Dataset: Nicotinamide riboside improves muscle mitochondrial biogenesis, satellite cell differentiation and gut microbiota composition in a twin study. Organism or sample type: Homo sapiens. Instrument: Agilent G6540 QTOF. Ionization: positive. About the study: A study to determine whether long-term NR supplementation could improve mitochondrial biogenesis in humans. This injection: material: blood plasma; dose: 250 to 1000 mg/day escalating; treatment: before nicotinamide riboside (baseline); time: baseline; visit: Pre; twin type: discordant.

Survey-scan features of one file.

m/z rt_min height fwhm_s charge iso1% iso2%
237.232 8.68 5.7e2 16 - - -
226.182 8.68 5.0e2 6 - - -
924.014 8.68 4.1e2 20 - - -
193.972 8.69 6.9e2 8 - - -
211.003 8.69 5.3e2 16 - - -
103.050 8.69 4.6e2 3 - - -
212.146 8.69 4.3e2 7 - - -
584.473 8.69 4.2e2 26 - - -
203.064 8.69 3.9e2 11 - - -
325.201 8.70 5.5e2 4 - - -
129.103 8.71 5.7e2 8 - - -
111.091 8.71 4.8e2 7 - - -
614.486 8.72 4.6e2 8 - - -
437.345 8.73 6.9e2 23 - - -
658.512 8.73 4.3e2 26 - - -
322.288 8.73 4.0e2 9 - - -
123.085 8.74 6.6e2 52 - - -
226.158 8.75 6.0e2 24 - - -
139.053 8.75 3.8e2 2 - - -
182.985 8.77 1.1e3 11 - - -
136.112 8.77 9.2e2 11 - - -
271.917 8.77 4.7e2 15 - - -
565.567 8.77 3.8e2 26 - - -
136.931 8.78 4.8e2 18 - - -
483.409 8.78 4.6e2 8 - - -
162.128 8.78 4.4e2 3 - - -
146.080 8.78 4.2e2 10 - - -
312.361 8.78 3.8e2 4 - - -
273.255 8.79 3.7e2 7 - - -
157.134 8.80 5.2e2 13 - - -
111.056 8.80 4.2e2 9 - - -
279.160 8.80 3.7e2 4 - - -
244.189 8.81 8.3e2 7 - - -
322.283 8.81 5.4e2 6 - - -
243.287 8.83 5.6e2 20 - - -
437.342 8.84 5.5e2 4 - - -
413.266 8.84 4.8e2 7 - - -
103.050 8.84 4.7e2 7 - - -
707.491 8.85 3.7e2 10 - - -
294.205 8.87 4.9e2 4 - - -
